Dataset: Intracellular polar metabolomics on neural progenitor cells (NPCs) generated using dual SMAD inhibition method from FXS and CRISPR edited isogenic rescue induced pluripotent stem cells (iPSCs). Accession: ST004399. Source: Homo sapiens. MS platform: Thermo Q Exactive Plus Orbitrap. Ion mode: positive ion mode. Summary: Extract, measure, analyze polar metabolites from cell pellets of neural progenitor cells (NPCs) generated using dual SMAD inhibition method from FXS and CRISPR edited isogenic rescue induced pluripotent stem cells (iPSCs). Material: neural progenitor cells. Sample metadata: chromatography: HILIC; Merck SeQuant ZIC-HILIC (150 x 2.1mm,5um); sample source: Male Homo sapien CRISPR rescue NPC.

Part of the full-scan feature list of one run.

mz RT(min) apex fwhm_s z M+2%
154.058 8.02 3.1e5 17 - -
153.102 8.02 3.1e5 34 - -
768.121 8.02 2.8e5 14 - -
198.123 8.02 1.8e5 27 - -
154.086 8.02 1.5e5 24 - -
184.073 8.02 1.5e5 20 - -
267.154 8.02 1.2e5 28 - -
284.079 8.04 5.5e5 20 - -
132.124 8.04 4.0e5 7 - -
190.097 8.04 2.8e5 20 - -
317.192 8.04 2.5e5 14 - -
255.155 8.04 1.7e5 28 - -
115.063 8.04 1.6e5 11 - -
140.002 8.04 1.4e5 7 - -
306.061 8.04 1.4e5 13 - -
335.094 8.07 6.2e5 23 - -
296.065 8.07 5.9e5 13 - -
170.032 8.07 4.9e5 16 - -
467.137 8.07 2.6e5 24 - -
320.091 8.07 2.0e5 18 - -
165.051 8.07 1.7e5 14 - -
167.118 8.07 1.7e5 20 - -
247.106 8.07 1.6e5 41 - -
99.056 8.07 1.1e5 10 - -
162.102 8.07 1.1e5 6 - -
176.118 8.09 4.4e5 31 - -
170.129 8.09 3.9e5 45 - -
340.153 8.09 3.6e5 10 - -
202.097 8.09 3.5e5 20 - -
197.128 8.09 3.3e5 23 - -
179.118 8.09 3.2e5 50 - -
152.022 8.09 3.0e5 17 - -
192.113 8.09 2.6e5 44 - -
142.134 8.09 2.3e5 30 - -
361.208 8.09 2.0e5 9 - -
225.144 8.09 1.5e5 51 - -
152.070 8.09 1.4e5 27 - -
144.102 8.09 1.3e5 9 - -
200.184 8.09 1.2e5 61 - -
302.135 8.09 9.7e4 10 - -
151.086 8.12 4.2e5 28 - -
144.113 8.12 4.2e5 52 - -
217.129 8.12 3.8e5 10 - -
89.108 8.12 2.9e5 28 - -
295.041 8.12 2.1e5 11 - -
172.097 8.12 1.5e5 30 - -
146.129 8.12 1.5e5 30 - -
151.096 8.12 1.3e5 30 - -
339.373 8.12 9.3e4 9 - -
152.032 8.14 6.4e5 18 - -
191.040 8.14 3.8e5 20 - -
294.202 8.14 3.1e5 51 - -
146.980 8.14 2.6e5 35 - -
278.065 8.14 2.6e5 14 - -
229.129 8.14 1.9e5 20 - -
193.154 8.14 1.8e5 51 - -
142.050 8.14 1.7e5 13 - -
245.113 8.14 1.5e5 31 - -
235.080 8.14 1.5e5 9 - -
212.118 8.14 1.4e5 37 - -
239.149 8.14 1.3e5 33 - -
253.147 8.14 1.2e5 7 - -
279.159 8.14 1.2e5 27 - -
128.118 8.16 6.3e5 58 - -
70.066 8.16 4.4e5 28 - -
264.191 8.16 3.8e5 51 - -
289.187 8.16 3.7e5 20 - -
147.065 8.16 2.3e5 7 - -
160.060 8.16 2.2e5 14 - -
358.218 8.16 2.0e5 40 - -
184.181 8.16 1.9e5 54 - -
149.128 8.16 1.5e5 55 - -
228.134 8.16 1.1e5 21 - -
103.087 8.19 6.3e5 16 - -
153.066 8.19 6.2e5 10 - -
130.034 8.19 4.1e5 10 - -
147.058 8.19 3.9e5 13 - -
132.102 8.19 3.2e5 47 - -
91.055 8.19 1.3e5 44 - -
130.056 8.21 6.6e5 17 - -
154.134 8.21 6.2e5 57 - -
211.107 8.21 6.1e5 11 - -
185.032 8.21 5.8e5 14 - -
130.062 8.21 5.5e5 13 - -
255.097 8.21 5.3e5 21 - -
147.092 8.21 4.4e5 14 - -
193.097 8.21 3.6e5 30 - -
147.133 8.21 3.6e5 17 - -
130.097 8.21 3.5e5 17 - -
238.118 8.21 3.3e5 26 - -
140.068 8.21 2.7e5 21 - -
236.139 8.21 2.3e5 21 - -
99.092 8.21 2.3e5 52 - -
123.092 8.21 2.1e5 27 - -
196.144 8.21 1.9e5 24 - -
377.202 8.21 1.3e5 10 - -
248.233 8.21 1.2e5 28 - -
73.790 8.23 6.1e5 7 - -
686.097 8.23 5.0e5 17 1 -
218.128 8.23 3.6e5 13 - -
265.165 8.23 3.0e5 13 - -
210.123 8.23 2.9e5 20 - -
367.149 8.23 2.4e5 14 - -
170.058 8.23 2.3e5 13 - -
358.163 8.23 2.3e5 11 - -
156.065 8.23 2.2e5 21 - -
374.214 8.23 2.1e5 16 - -
82.066 8.23 2.0e5 17 - -
276.118 8.23 1.7e5 8 - -
136.064 8.23 1.5e5 14 - -
226.118 8.23 1.5e5 13 - -
85.051 8.23 1.3e5 10 - -
120.091 8.23 1.1e5 16 - -
215.139 8.23 1.1e5 17 - -
189.087 8.23 1.1e5 14 - -
85.029 8.26 5.8e5 14 - -
112.039 8.26 4.3e5 14 - -
102.075 8.26 4.0e5 14 - -
107.061 8.26 3.3e5 35 - -
95.013 8.26 3.0e5 8 - -
524.057 8.26 2.8e5 11 - -
272.171 8.26 2.5e5 35 - -
277.061 8.26 2.2e5 10 - -
226.050 8.26 2.2e5 10 - -
342.166 8.26 2.0e5 14 - -
140.070 8.26 1.9e5 23 - -
252.048 8.26 1.6e5 13 - -
73.902 8.26 1.4e5 7 - -
164.070 8.26 1.3e5 17 - -
235.634 8.26 1.1e5 17 - -
346.216 8.26 9.7e4 8 - -
97.179 8.26 9.5e4 10 - -
79.042 8.28 5.3e5 13 - -
85.042 8.28 3.5e5 13 - -
126.022 8.28 3.4e5 14 - -
199.108 8.28 2.3e5 26 - -
210.072 8.28 1.7e5 14 - -
84.020 8.28 1.6e5 11 - -
154.097 8.28 1.5e5 45 - -
315.114 8.28 1.4e5 18 - -
228.232 8.28 1.4e5 23 - -
279.093 8.28 1.3e5 11 - -
84.039 8.28 1.1e5 10 - -
173.092 8.30 4.3e5 14 - -
84.047 8.30 4.2e5 10 - -
84.043 8.30 4.0e5 6 - -
130.063 8.30 3.9e5 8 - -
146.165 8.30 3.5e5 43 - -
111.044 8.30 2.8e5 26 - -
207.076 8.30 2.4e5 11 - -
304.161 8.30 2.4e5 11 - -
83.050 8.30 2.3e5 14 - -
85.052 8.30 2.1e5 7 - -
152.070 8.30 1.6e5 27 - -
206.129 8.30 1.5e5 17 - -
257.113 8.30 1.4e5 35 - -
174.127 8.30 1.4e5 61 - -
184.108 8.30 1.3e5 17 - -
94.065 8.30 1.1e5 37 - -
208.060 8.30 9.4e4 11 - -
345.213 8.33 6.5e5 20 - -
225.087 8.33 3.5e5 20 - -
225.053 8.33 3.4e5 20 - -
512.282 8.33 3.3e5 10 1 -
98.060 8.33 3.2e5 16 - -
190.118 8.33 3.1e5 13 - -
428.036 8.33 2.6e5 14 - -
180.113 8.33 2.3e5 26 - -
208.144 8.33 2.0e5 55 - -
227.102 8.33 1.8e5 34 - -
190.050 8.33 1.7e5 7 - -
180.087 8.33 1.6e5 21 - -
127.039 8.33 1.6e5 24 - -
161.128 8.33 1.2e5 27 - -
119.084 8.33 8.6e4 23 - -
87.056 8.35 6.7e5 11 - -
456.244 8.35 4.5e5 20 - -
181.097 8.35 4.0e5 26 - -
381.079 8.35 3.2e5 16 - -
116.034 8.35 2.9e5 10 - -
409.230 8.35 2.9e5 18 - -
239.102 8.35 2.8e5 17 - -
268.186 8.35 2.0e5 40 - -
360.149 8.35 2.0e5 11 - -
381.223 8.35 1.7e5 10 - -
97.029 8.35 1.4e5 23 - -
157.061 8.35 1.3e5 9 - -
238.071 8.35 1.1e5 20 - -
387.198 8.35 1.1e5 7 - -
250.176 8.35 1.0e5 21 - -
273.107 8.35 8.6e4 10 - -
280.186 8.38 5.2e5 43 - -
144.982 8.38 5.1e5 40 - -
576.193 8.38 4.0e5 10 - -
119.118 8.38 2.0e5 23 - -
134.081 8.38 1.3e5 20 - -
389.177 8.38 1.1e5 7 - -
244.165 8.40 2.6e5 35 - -
208.108 8.40 2.5e5 23 - -
164.092 8.40 1.1e5 13 - -
